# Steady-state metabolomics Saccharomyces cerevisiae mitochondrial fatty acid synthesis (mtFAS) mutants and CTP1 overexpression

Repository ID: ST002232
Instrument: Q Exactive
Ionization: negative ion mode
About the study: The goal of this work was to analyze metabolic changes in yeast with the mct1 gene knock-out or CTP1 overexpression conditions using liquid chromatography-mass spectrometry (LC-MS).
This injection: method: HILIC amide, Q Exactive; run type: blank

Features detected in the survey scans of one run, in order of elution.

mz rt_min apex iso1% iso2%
254.079 5.40 1.1e6 - -
257.079 5.40 1.0e6 - -
135.031 5.40 4.8e6 - -
102.010 5.40 4.4e6 - -
124.015 5.40 3.5e6 - -
235.074 5.40 2.4e6 - -
239.069 5.40 2.2e6 - -
94.005 5.40 2.0e6 - -
136.015 5.40 1.9e6 - -
262.084 5.40 1.8e6 - -
135.040 5.40 1.7e6 - -
103.018 5.40 1.7e6 - -
172.027 5.40 1.4e6 - -
80.002 5.40 1.3e6 - -
185.058 5.40 1.3e6 - -
215.057 5.40 1.3e6 - -
162.042 5.40 1.3e6 - -
201.042 5.40 1.3e6 - -
267.111 5.40 1.2e6 - -
144.032 5.40 1.1e6 - -
169.016 5.40 1.1e6 - -
185.066 5.40 1.0e6 - -
160.015 5.40 1.0e6 - -
251.068 5.40 1.0e6 - -
132.008 5.40 9.5e5 - -
197.047 5.41 1.3e6 - -
90.013 5.42 1.5e6 - -
156.040 5.42 1.3e6 - -
266.079 5.42 1.1e6 - -
82.041 5.43 6.2e6 - -
81.046 5.43 3.0e6 - -
123.020 5.43 2.9e6 - -
97.005 5.43 2.1e6 - -
103.031 5.43 1.5e6 - -
113.000 5.43 1.0e6 - -
217.084 5.43 1.3e6 - -
264.100 5.44 4.3e6 - -
148.063 5.44 2.9e6 - -
291.111 5.44 2.3e6 - -
276.100 5.44 2.3e6 - -
203.058 5.44 2.3e6 - -
280.095 5.44 1.8e6 - -
305.127 5.44 1.7e6 - -
165.042 5.44 1.5e6 - -
317.126 5.44 1.5e6 - -
224.058 5.44 1.5e6 - -
228.100 5.44 1.4e6 - -
204.053 5.44 1.3e6 - -
236.069 5.44 1.3e6 - -
332.137 5.44 1.2e6 - -
292.095 5.44 1.1e6 - -
306.111 5.44 1.1e6 - -
256.095 5.44 1.1e6 - -
308.126 5.44 1.1e6 - -
118.045 5.44 1.0e6 - -
224.069 5.44 9.7e5 - -
203.069 5.44 9.6e5 - -
282.111 5.45 1.8e6 - -
330.122 5.45 9.5e5 - -
81.046 5.46 3.3e6 - -
117.929 5.47 1.1e6 - -
106.038 5.49 3.6e6 - -
81.046 5.49 3.1e6 - -
106.037 5.49 2.7e6 - -
82.030 5.49 5.4e6 - -
121.028 5.49 3.2e6 - -
141.021 5.49 3.0e6 - -
97.005 5.49 2.0e6 - -
118.005 5.49 1.9e6 - -
145.016 5.49 1.6e6 - -
124.015 5.49 1.4e6 - -
103.018 5.49 1.1e6 - -
91.033 5.50 2.1e6 - -
92.029 5.50 9.8e5 - -
106.038 5.51 3.8e6 - -
106.045 5.51 3.5e6 - -
134.895 5.51 1.6e6 - -
94.005 5.51 1.4e6 - -
255.233 5.52 2.3e6 - -
281.248 5.52 1.3e6 - -
254.105 5.54 9.8e5 - -
279.111 5.54 2.3e6 - -
303.111 5.54 1.4e6 - -
277.095 5.54 1.3e6 - -
280.131 5.54 1.0e6 - -
318.122 5.54 9.9e5 - -
146.055 5.55 4.4e6 - -
106.046 5.55 3.1e6 - -
145.016 5.55 2.5e6 - -
124.015 5.55 2.4e6 - -
81.046 5.55 2.4e6 - -
106.005 5.55 2.1e6 - -
156.032 5.55 1.6e6 - -
91.013 5.55 1.2e6 - -
216.053 5.55 1.2e6 - -
142.016 5.55 1.1e6 - -
213.053 5.55 1.0e6 - -
157.016 5.55 9.8e5 - -
106.037 5.56 6.3e6 - -
97.005 5.56 2.2e6 - -
106.037 5.56 1.9e6 - -
120.061 5.56 1.7e6 - -
140.026 5.56 1.5e6 - -
147.031 5.57 6.4e6 - -
108.021 5.57 5.4e6 - -
117.021 5.57 5.4e6 - -
132.021 5.57 3.6e6 - -
121.028 5.57 3.5e6 - -
102.010 5.57 3.0e6 - -
144.044 5.57 2.7e6 - -
118.005 5.57 2.3e6 - -
171.031 5.57 1.9e6 - -
133.016 5.57 1.6e6 - -
194.047 5.57 1.3e6 - -
123.031 5.57 1.2e6 - -
145.040 5.57 1.1e6 - -
173.058 5.57 1.0e6 - -
106.030 5.57 1.0e6 - -
170.047 5.57 5.0e6 - -
141.021 5.57 3.5e6 - -
197.058 5.57 2.1e6 - -
186.042 5.57 2.0e6 - -
198.042 5.57 1.7e6 - -
168.032 5.57 1.5e6 - -
172.027 5.57 9.6e5 - -
81.046 5.58 3.0e6 - -
144.020 5.58 2.9e6 - -
114.010 5.58 2.0e6 - -
129.033 5.58 1.8e6 - -
209.058 5.58 1.4e6 - -
221.058 5.58 1.3e6 - -
92.029 5.58 1.2e6 - -
180.032 5.58 1.2e6 - -
108.034 5.58 1.1e6 - -
148.015 5.58 1.1e6 - -
82.030 5.58 5.0e6 - -
119.045 5.58 2.3e6 - -
122.056 5.58 1.5e6 - -
167.036 5.58 1.5e6 - -
91.033 5.58 1.5e6 - -
135.040 5.58 1.2e6 - -
121.005 5.58 9.8e5 - -
238.085 5.58 3.8e6 - -
321.121 5.58 1.0e6 - -
168.057 5.58 9.7e5 - -
124.015 5.61 2.1e6 - -
170.047 5.62 6.5e6 - -
141.021 5.62 6.0e6 - -
108.021 5.62 6.0e6 - -
214.073 5.62 5.4e6 - -
121.028 5.62 4.3e6 - -
144.044 5.62 4.2e6 - -
144.021 5.62 3.9e6 - -
102.010 5.62 3.9e6 - -
132.021 5.62 3.8e6 - -
106.037 5.62 3.2e6 - -
185.047 5.62 3.2e6 - -
238.085 5.62 3.2e6 - -
77.014 5.62 2.6e6 - -
114.010 5.62 2.5e6 - -
146.047 5.62 2.5e6 - -
130.029 5.62 2.4e6 - -
129.034 5.62 2.4e6 - -
106.046 5.62 2.3e6 - -
133.016 5.62 2.2e6 - -
186.042 5.62 2.1e6 - -
171.031 5.62 2.0e6 - -
103.018 5.62 2.0e6 - -
227.069 5.62 2.0e6 - -
121.056 5.62 1.9e6 - -
156.032 5.62 1.9e6 - -
250.085 5.62 1.8e6 - -
169.040 5.62 1.7e6 - -
262.084 5.62 1.6e6 - -
221.058 5.62 1.6e6 - -
142.016 5.62 1.6e6 - -
180.032 5.62 1.6e6 - -
168.032 5.62 1.5e6 - -
140.026 5.62 1.5e6 - -
80.002 5.62 1.5e6 - -
183.031 5.62 1.4e6 - -
108.034 5.62 1.4e6 - -
209.058 5.62 1.4e6 - -
194.047 5.62 1.4e6 - -
148.015 5.62 1.3e6 - -
164.066 5.62 1.3e6 - -
175.026 5.62 1.1e6 - -
254.079 5.62 1.1e6 - -
106.018 5.62 1.0e6 - -
163.026 5.62 9.7e5 - -
123.040 5.62 9.6e5 - -
122.040 5.62 9.5e5 - -
294.111 5.62 1.4e6 - -
254.116 5.62 1.2e6 - -
82.041 5.63 6.1e6 - -
96.009 5.63 1.8e6 - -
106.005 5.63 1.7e6 - -
197.047 5.63 1.4e6 - -
144.032 5.63 9.5e5 - -
283.264 5.65 2.1e6 - -
134.895 5.65 1.6e6 - -
110.036 5.67 4.8e6 - -
81.046 5.67 3.6e6 - -
174.042 5.67 2.1e6 - -
136.015 5.67 1.7e6 - -
133.056 5.67 1.7e6 - -
101.000 5.67 1.4e6 - -
120.044 5.67 1.3e6 - -
168.032 5.67 1.3e6 - -
94.005 5.67 1.2e6 - -
118.045 5.67 1.2e6 - -
109.005 5.67 9.9e5 - -
104.026 5.68 4.2e6 - -
131.045 5.68 3.6e6 - -
131.041 5.68 3.4e6 - -
79.030 5.68 2.8e6 - -
119.037 5.68 2.2e6 - -
97.005 5.68 2.2e6 - -
134.040 5.68 1.8e6 - -
103.018 5.68 1.7e6 - -
229.073 5.68 1.1e6 - -
105.034 5.68 1.3e6 - -
174.031 5.68 1.1e6 - -
221.104 5.68 9.5e5 - -
255.233 5.69 1.9e6 - -
264.100 5.70 3.4e6 - -
266.116 5.70 3.2e6 - -
162.079 5.70 3.0e6 - -
278.116 5.70 2.4e6 - -
208.063 5.70 2.1e6 - -
250.084 5.70 2.0e6 - -
257.115 5.70 1.7e6 - -
253.121 5.70 1.6e6 - -
226.085 5.70 1.6e6 - -
265.120 5.70 1.4e6 - -
241.121 5.70 1.3e6 - -
290.116 5.70 1.3e6 - -
123.068 5.70 1.3e6 - -
303.111 5.70 1.3e6 - -
175.099 5.70 1.1e6 - -
251.069 5.70 1.1e6 - -
268.131 5.70 9.6e5 - -
179.094 5.70 9.6e5 - -
211.074 5.71 6.6e6 11 -
182.047 5.71 5.8e6 - -
82.041 5.71 5.7e6 - -
170.047 5.71 5.0e6 - -
223.074 5.71 4.8e6 12 -
106.037 5.71 3.5e6 - -
243.100 5.71 3.4e6 - -
238.085 5.71 3.4e6 - -
81.046 5.71 3.3e6 - -
195.068 5.71 3.2e6 - -
229.084 5.71 3.1e6 - -
158.055 5.71 3.1e6 - -
241.084 5.71 2.9e6 - -
222.078 5.71 2.5e6 - -
197.058 5.71 2.4e6 - -
119.045 5.71 2.3e6 - -
276.100 5.71 1.9e6 - -
235.074 5.71 1.9e6 - -
198.042 5.71 1.8e6 - -
240.100 5.71 1.8e6 - -
187.082 5.71 1.7e6 - -
239.069 5.71 1.7e6 - -
291.111 5.71 1.7e6 - -
167.036 5.71 1.7e6 - -
209.058 5.71 1.6e6 - -
268.095 5.71 1.6e6 - -
269.115 5.71 1.6e6 - -
305.127 5.71 1.6e6 - -
232.084 5.71 1.5e6 - -
221.058 5.71 1.4e6 - -
262.084 5.71 1.3e6 - -
293.127 5.71 1.3e6 - -
194.047 5.71 1.3e6 - -
261.089 5.71 1.2e6 - -
145.039 5.71 1.2e6 - -
168.032 5.71 1.2e6 - -
317.127 5.71 1.1e6 - -
185.066 5.71 1.1e6 - -
296.126 5.71 1.0e6 - -
277.095 5.71 1.0e6 - -
270.111 5.71 1.0e6 - -
106.030 5.71 9.3e5 - -
134.895 5.72 1.6e6 - -
214.110 5.72 1.7e6 - -
263.105 5.72 1.3e6 - -
256.084 5.72 1.1e6 - -
238.093 5.72 1.1e6 - -
147.031 5.72 6.6e6 - -
82.030 5.72 6.1e6 - -
117.021 5.72 4.8e6 - -
121.028 5.72 4.0e6 - -
141.021 5.72 3.4e6 - -
118.005 5.72 2.5e6 - -
124.015 5.72 2.5e6 - -
108.040 5.72 2.3e6 - -
184.026 5.72 1.0e6 - -
89.018 5.72 9.7e5 - -
108.021 5.74 4.4e6 - -
82.041 5.74 4.3e6 - -
121.028 5.74 3.8e6 - -
124.015 5.74 2.8e6 - -
133.016 5.74 2.3e6 - -
102.010 5.74 2.1e6 - -
130.029 5.74 2.1e6 - -
97.005 5.74 1.5e6 - -
99.020 5.76 3.0e6 - -
128.026 5.76 1.4e6 - -
199.082 5.76 1.3e6 - -
125.055 5.76 1.1e6 - -
137.060 5.76 9.9e5 - -
176.066 5.76 9.6e5 - -
82.041 5.77 6.2e6 - -
147.031 5.77 6.0e6 - -
224.094 5.77 3.5e6 - -
121.028 5.77 3.1e6 - -
144.044 5.77 3.0e6 - -
191.094 5.77 2.6e6 - -
102.010 5.77 2.1e6 - -
160.071 5.77 2.0e6 - -
154.041 5.77 2.0e6 - -
176.058 5.77 1.8e6 - -
97.005 5.77 1.5e6 - -
95.062 5.77 1.2e6 - -
158.060 5.77 1.2e6 - -
238.110 5.77 1.1e6 - -
186.086 5.77 1.1e6 - -
128.013 5.77 1.0e6 - -
170.047 5.78 4.1e6 - -
182.047 5.78 5.5e6 - -
171.031 5.78 1.7e6 - -
244.084 5.78 1.7e6 - -
121.056 5.78 1.6e6 - -
198.042 5.78 1.6e6 - -
103.018 5.78 1.6e6 - -
197.047 5.78 1.2e6 - -
143.049 5.78 1.2e6 - -
106.018 5.78 1.0e6 - -
101.000 5.78 9.6e5 - -
106.048 5.78 9.5e5 - -
81.046 5.79 3.4e6 - -
105.034 5.79 9.8e5 - -
137.072 5.79 9.9e5 - -
82.030 5.79 6.6e6 - -
110.036 5.79 4.3e6 - -
127.052 5.79 1.1e6 - -
124.056 5.79 1.0e6 - -
281.248 5.79 9.6e5 - -
185.071 5.81 2.1e6 - -
236.094 5.81 2.0e6 - -
121.056 5.81 1.4e6 - -
121.041 5.84 6.6e6 7 15
82.041 5.84 6.5e6 - -
110.036 5.84 4.9e6 - -
134.073 5.84 4.0e6 - -
107.038 5.84 3.9e6 - -
144.021 5.84 2.8e6 - -
79.030 5.84 2.7e6 - -
103.031 5.84 2.0e6 - -
138.031 5.84 1.8e6 - -
160.071 5.84 1.7e6 - -
120.061 5.84 1.7e6 - -
93.046 5.84 1.6e6 - -
120.021 5.85 6.7e6 - -
119.025 5.85 6.5e6 - -
115.030 5.85 6.1e6 - -
143.036 5.85 5.8e6 - -
202.074 5.85 5.1e6 14 -
141.021 5.85 5.0e6 - -
117.021 5.85 4.8e6 - -
135.057 5.85 4.5e6 - -
158.036 5.85 4.2e6 - -
108.021 5.85 3.8e6 - -
197.083 5.85 3.3e6 - -
117.046 5.85 3.2e6 - -
195.068 5.85 3.1e6 - -
118.005 5.85 3.1e6 - -
170.073 5.85 2.8e6 - -
145.016 5.85 2.7e6 - -
124.015 5.85 2.6e6 - -
129.046 5.85 2.5e6 - -
102.010 5.85 2.5e6 - -
94.030 5.85 2.4e6 - -
129.034 5.85 2.3e6 - -
119.037 5.85 1.9e6 - -
119.045 5.85 1.9e6 - -
133.016 5.85 1.8e6 - -
103.018 5.85 1.7e6 - -
140.026 5.85 1.5e6 - -
156.032 5.85 1.4e6 - -
219.089 5.85 1.3e6 - -
218.068 5.85 1.3e6 - -
142.016 5.85 1.2e6 - -
180.032 5.85 1.1e6 - -
181.052 5.85 3.5e6 - -
199.063 5.85 3.4e6 - -
77.014 5.85 2.2e6 - -
164.083 5.85 2.2e6 - -
